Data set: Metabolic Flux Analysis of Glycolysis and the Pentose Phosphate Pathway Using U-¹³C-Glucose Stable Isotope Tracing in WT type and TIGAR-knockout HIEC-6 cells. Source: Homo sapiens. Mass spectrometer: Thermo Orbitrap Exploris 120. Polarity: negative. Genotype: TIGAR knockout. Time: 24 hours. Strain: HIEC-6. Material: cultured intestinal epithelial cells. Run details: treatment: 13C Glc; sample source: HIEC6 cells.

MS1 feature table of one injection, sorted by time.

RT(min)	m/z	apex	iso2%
0.38	353.210	3.9e5	-
0.38	298.130	3.2e5	-
0.38	803.603	3.0e5	-
0.38	101.061	2.7e5	-
0.38	397.226	2.6e5	-
0.38	559.471	2.5e5	-
0.38	606.848	2.3e5	-
0.39	770.534	1.9e6	29
0.39	866.592	1.3e6	-
0.39	847.617	1.1e6	28
0.39	864.576	8.7e5	-
0.39	249.150	8.4e5	-
0.39	843.587	7.5e5	-
0.39	788.545	7.4e5	-
0.39	166.051	7.4e5	-
0.39	794.534	6.9e5	-
0.39	533.455	6.6e5	-
0.39	768.519	6.3e5	-
0.39	200.012	6.2e5	-
0.39	299.202	5.6e5	-
0.39	838.560	4.9e5	-
0.39	748.549	4.9e5	-
0.39	289.087	4.0e5	-
0.39	263.260	3.3e5	-
0.39	697.391	3.1e5	-
0.39	848.581	3.0e5	-
0.39	779.556	2.5e5	-
0.39	831.632	2.4e5	-
0.39	261.253	2.3e5	-
0.39	407.187	2.3e5	-
0.39	825.584	2.3e5	-
0.39	447.216	2.2e5	-
0.39	818.593	2.0e6	-
0.39	816.576	2.0e6	-
0.39	184.984	1.2e6	-
0.39	201.071	1.1e6	17
0.39	277.217	8.4e5	-
0.39	890.591	6.9e5	-
0.39	722.513	6.7e5	-
0.39	158.061	6.3e5	-
0.39	91.030	4.8e5	-
0.39	833.602	4.4e5	-
0.39	766.540	4.4e5	-
0.39	355.158	4.1e5	-
0.39	187.098	4.1e5	-
0.39	807.586	3.7e5	-
0.39	805.572	3.7e5	-
0.39	802.598	2.7e5	-
0.39	136.893	2.7e5	-
0.39	134.897	2.3e5	-
0.39	481.163	2.0e5	-
0.40	748.528	1.2e6	-
0.40	356.263	1.0e6	-
0.40	239.202	7.2e5	-
0.40	431.195	5.4e5	-
0.40	277.145	4.9e5	-
0.40	193.087	4.3e5	-
0.40	762.529	3.5e5	-
0.40	815.559	3.1e5	-
0.40	871.610	2.5e5	-
0.40	830.592	2.5e5	-
0.40	461.294	2.5e5	-
0.40	805.610	2.0e5	-
0.40	790.561	1.6e6	-
0.40	370.278	1.4e6	-
0.40	793.571	1.3e6	-
0.40	746.513	9.3e5	-
0.40	152.035	8.5e5	-
0.40	722.534	6.6e5	-
0.40	149.061	5.5e5	-
0.40	149.010	4.5e5	-
0.40	422.328	4.0e5	-
0.40	249.186	3.8e5	-
0.40	582.284	3.4e5	-
0.40	790.539	3.3e5	-
0.40	451.362	3.2e5	-
0.40	534.284	2.9e5	-
0.40	434.237	2.8e5	-
0.40	343.228	2.2e5	-
0.40	738.508	2.0e5	-
0.41	297.244	2.0e6	-
0.41	821.602	1.3e6	18
0.41	354.247	1.3e6	-
0.41	165.041	9.9e5	-
0.41	251.202	9.3e5	-
0.41	764.523	6.8e5	-
0.41	580.268	4.1e5	-
0.41	774.545	4.0e5	-
0.41	795.537	3.2e5	-
0.41	723.516	3.1e5	-
0.41	445.187	3.0e5	-
0.41	839.560	2.9e5	-
0.41	238.072	2.6e5	-
0.41	742.539	2.5e5	-
0.41	309.205	2.3e5	-
0.41	804.609	2.1e5	-
0.41	319.228	2.0e5	-
0.41	342.247	1.5e6	-
0.41	556.268	7.3e5	-
0.41	791.534	5.8e5	-
0.41	295.228	5.0e5	-
0.41	664.435	4.9e5	-
0.41	433.332	3.8e5	-
0.41	323.169	3.6e5	-
0.41	762.508	3.1e5	-
0.41	804.576	3.0e5	-
0.41	283.228	2.4e5	-
0.41	720.518	2.4e5	-
0.41	273.186	2.3e5	-
0.41	725.544	2.0e5	-
0.42	666.451	2.1e6	11
0.42	328.231	1.2e6	-
0.42	299.259	1.1e6	-
0.42	690.450	1.1e6	-
0.42	225.186	1.1e6	-
0.42	237.186	5.5e5	-
0.42	283.110	5.3e5	-
0.42	299.026	5.3e5	-
0.42	788.523	4.5e5	-
0.42	792.558	4.3e5	-
0.42	720.497	3.3e5	-
0.42	247.170	2.5e5	-
0.42	309.153	2.2e5	-
0.42	237.235	2.1e5	-
0.42	692.466	2.1e5	-
0.42	764.544	4.1e5	-
0.42	150.002	3.6e5	-
0.42	365.139	3.2e5	-
0.43	135.045	1.8e6	-
0.43	269.212	1.6e6	-
0.43	195.139	1.4e6	-
0.43	239.129	9.7e5	-
0.43	144.046	4.9e5	-
0.43	248.973	4.6e5	-
0.43	151.040	4.3e5	-
0.43	285.243	2.7e5	-
0.43	314.216	2.2e5	-
0.43	665.438	2.0e5	-
0.43	168.989	8.4e5	-
0.43	197.020	4.0e5	-
0.43	223.170	3.6e5	-
0.43	734.461	3.6e5	-
0.43	136.017	2.6e5	-
0.43	708.446	4.6e5	-
0.43	207.139	3.0e5	-
0.43	255.197	2.2e5	-
0.43	711.456	2.0e5	-
0.44	121.030	1.7e6	-
0.44	211.170	6.6e5	-
0.44	235.170	3.9e5	-
0.44	224.056	3.1e5	-
0.44	271.228	1.4e6	-
0.45	225.072	5.4e5	-
0.45	233.155	3.5e5	-
0.46	197.155	5.8e5	-
0.46	654.341	2.8e5	-
0.46	241.181	2.4e5	-
0.46	277.145	8.4e5	-
0.46	761.582	7.8e5	15
0.46	369.056	4.6e5	-
0.46	84.991	3.8e5	-
0.47	230.997	9.3e5	-
0.47	759.566	5.9e5	-
0.47	608.357	4.7e5	-
0.47	353.049	1.3e6	-
0.47	630.341	9.1e5	-
0.47	733.550	3.7e5	-
0.48	241.073	7.0e5	-
0.48	201.023	5.1e5	-
0.48	273.127	1.2e6	-
0.48	183.139	4.6e5	-
0.48	236.096	3.0e5	-
0.48	309.170	3.0e5	-
0.48	582.342	3.0e5	-
0.48	227.165	2.6e5	-
0.48	162.982	9.8e5	-
0.48	221.155	5.7e5	-
0.48	93.009	3.3e5	-
0.48	163.840	2.2e5	-
0.49	293.176	2.0e6	-
0.49	236.105	1.0e6	-
0.49	556.305	3.6e5	-
0.50	553.277	1.4e6	-
0.50	117.929	1.1e6	-
0.50	555.283	9.4e5	-
0.50	225.008	5.2e5	-
0.50	142.925	4.4e5	-
0.50	554.289	1.8e6	27
0.50	239.126	2.7e5	-
0.50	532.287	2.5e5	-
0.50	99.009	2.4e5	-
0.50	610.276	2.4e5	-
0.50	169.123	2.2e5	-
0.50	472.219	2.2e5	-
0.51	168.989	5.9e5	-
0.51	557.299	4.0e5	-
0.51	530.290	2.1e5	-
0.51	414.213	7.9e5	-
0.51	628.198	7.1e5	-
0.51	834.530	3.5e5	-
0.52	506.289	9.1e5	7
0.52	531.283	6.4e5	-
0.52	652.199	4.4e5	-
0.52	213.150	4.4e5	-
0.52	117.929	1.1e6	-
0.52	143.108	7.5e5	-
0.52	172.040	2.6e5	-
0.53	886.545	8.9e5	-
0.53	269.139	5.0e5	-
0.53	558.333	2.2e5	-
0.53	482.295	2.0e5	-
0.53	160.936	1.7e6	-
0.53	526.258	1.7e6	-
0.53	584.385	3.8e5	-
0.53	259.112	2.3e5	-
0.53	107.050	2.2e5	-
0.54	887.548	3.9e5	-
0.54	226.018	3.3e5	-
0.54	270.208	3.2e5	-
0.54	273.134	2.2e5	-
0.54	297.134	9.9e5	-
0.54	885.550	8.1e5	-
0.54	626.346	5.7e5	-
0.54	628.362	5.4e5	-
0.54	883.534	5.2e5	-
0.54	888.559	4.6e5	-
0.54	329.233	3.5e5	-
0.54	129.056	3.3e5	-
0.54	565.362	3.1e5	-
0.55	201.113	8.5e5	-
0.55	508.341	7.4e5	-
0.55	480.273	7.1e5	-
0.55	555.272	5.8e5	-
0.55	125.097	5.7e5	-
0.55	530.302	2.5e5	31
0.55	563.347	2.2e5	-
0.55	557.356	1.3e6	7
0.55	602.347	9.7e5	-
0.55	568.362	7.1e5	-
0.55	506.325	6.6e5	-
0.55	585.389	4.7e5	-
0.55	537.331	4.6e5	-
0.55	578.346	4.4e5	-
0.55	509.288	4.2e5	-
0.55	604.363	3.9e5	-
0.55	566.346	3.2e5	-
0.55	256.192	2.8e5	-
0.55	612.261	2.6e5	-
0.55	561.293	2.3e5	-
0.55	636.350	2.3e5	-
0.55	540.367	2.3e5	-
0.55	353.070	2.1e5	-
0.56	526.294	1.4e6	10
0.56	436.283	9.9e5	-
0.56	552.331	9.3e5	-
0.56	464.315	8.0e5	-
0.56	527.288	7.6e5	-
0.56	199.134	5.9e5	-
0.56	401.088	5.4e5	-
0.56	462.299	5.2e5	-
0.56	187.134	4.5e5	-
0.56	583.370	4.2e5	-
0.56	600.204	3.6e5	-
0.56	540.331	3.1e5	-
0.56	478.258	3.0e5	-
0.56	529.304	2.7e5	-
0.56	225.150	2.2e5	-
0.56	258.972	2.1e5	-
0.56	678.399	2.0e5	-
0.56	624.204	2.0e5	-
0.56	478.294	2.0e6	-
0.56	498.263	1.0e6	-
0.56	172.991	7.2e5	-
0.56	452.278	5.6e5	-
0.56	185.118	5.2e5	-
0.56	177.092	4.7e5	-
0.56	193.090	4.3e5	-
0.56	365.118	4.3e5	-
0.56	483.320	4.2e5	-
0.56	277.018	4.1e5	-
0.56	526.314	4.0e5	57
0.56	481.304	3.6e5	-
0.56	503.288	3.5e5	-
0.56	287.140	3.3e5	-
0.56	483.170	3.0e5	-
0.56	149.061	2.8e5	-
0.56	100.934	2.3e5	-
0.56	502.294	2.3e5	-
0.56	173.118	2.2e5	-
0.56	181.051	2.2e5	-
0.56	94.030	2.1e5	-
0.56	450.263	2.1e5	-
0.56	435.252	2.1e5	-
0.56	349.106	2.1e5	-
0.56	514.325	2.0e5	-
0.57	329.191	1.7e6	-
0.57	134.047	5.7e5	-
0.57	285.126	5.6e5	-
0.57	129.092	2.0e5	-
0.57	498.290	1.2e6	-
0.58	289.102	1.8e6	5
0.58	74.007	1.6e6	-
0.58	194.906	1.5e6	-
0.58	333.092	7.6e5	-
0.58	171.060	3.8e5	-
0.58	166.015	2.4e5	-
0.58	163.840	4.2e5	-
0.58	418.069	3.5e5	-
0.58	415.095	3.4e5	-
0.58	380.221	2.2e5	-
0.59	188.039	6.8e5	-
0.59	171.103	2.8e5	-
0.59	461.962	2.3e5	-
0.60	118.927	2.9e5	-
0.60	201.025	2.2e5	-
0.61	112.986	1.2e6	-
0.61	188.986	3.2e5	-
0.62	168.989	5.2e5	-
0.62	171.048	3.2e5	-
0.63	195.906	3.8e5	-
0.63	161.914	3.5e5	-
0.65	168.989	5.4e5	-
0.66	154.947	2.5e5	-
0.66	73.029	2.8e5	-
0.67	161.914	3.5e5	-
0.67	159.939	6.3e5	-
0.68	118.927	3.4e5	-
0.68	142.925	4.0e5	-
0.69	159.939	6.0e5	-
0.69	168.989	5.3e5	-
0.71	117.929	1.2e6	-
0.71	241.083	3.7e5	-
0.71	144.866	3.5e5	-
0.72	238.913	5.6e5	-
0.73	207.012	2.9e5	-
0.75	168.989	5.4e5	-
0.75	304.979	3.9e5	-
0.75	114.934	5.6e5	-
0.76	118.927	3.0e5	-
0.76	216.854	8.5e5	-
0.76	144.866	3.7e5	-
0.77	192.049	4.6e5	-
0.78	142.925	3.6e5	-
0.79	168.989	5.5e5	-
0.79	158.939	1.7e6	-
0.79	115.076	2.6e5	-
0.80	144.866	3.9e5	-
0.80	118.927	2.7e5	-
0.80	285.126	2.5e5	-
0.81	163.840	8.3e5	-
0.81	146.863	2.9e5	-
0.82	73.029	2.7e5	-
0.83	182.046	2.1e5	-
0.84	165.837	8.0e5	-
0.84	111.020	3.8e5	-
0.84	190.859	3.1e5	-
0.85	371.059	3.3e5	-
0.85	167.834	2.6e5	-
0.85	144.866	3.6e5	-
0.85	118.927	2.7e5	-
0.87	157.901	8.3e5	-
0.87	168.989	5.3e5	-
0.87	165.078	2.1e5	-
0.88	209.853	1.9e6	30
0.88	233.897	1.1e6	8
0.88	186.847	8.6e5	-
0.88	188.844	5.7e5	-
0.88	303.939	4.9e5	-
0.88	213.866	3.8e5	-
0.88	167.873	2.6e5	-
0.88	129.056	1.9e6	-
0.89	168.989	5.1e5	-
0.90	194.906	1.8e6	-
0.90	114.934	4.3e5	-
0.90	118.927	2.5e5	-
0.92	159.939	4.6e5	-
0.93	168.989	5.2e5	-
0.93	80.965	2.2e5	-
0.95	159.939	4.7e5	-
0.95	114.934	5.0e5	-
0.95	142.925	2.9e5	-
0.96	194.906	1.6e6	-
0.96	166.051	1.3e6	-
0.96	141.017	7.7e5	-
0.96	122.061	3.0e5	-
0.96	118.927	2.7e5	-
0.96	138.056	2.7e5	-
0.97	249.981	3.2e5	-
0.97	267.992	5.4e5	-
0.97	159.939	4.8e5	-
0.98	146.966	3.0e5	-
0.98	114.934	4.7e5	-
0.98	119.947	2.1e5	-
0.99	168.989	5.2e5	-
1.00	159.939	4.7e5	-
1.00	194.906	1.9e6	-
1.00	146.966	3.2e5	-
1.01	141.017	8.2e5	-
1.02	190.859	3.0e5	-
1.02	146.863	2.9e5	-
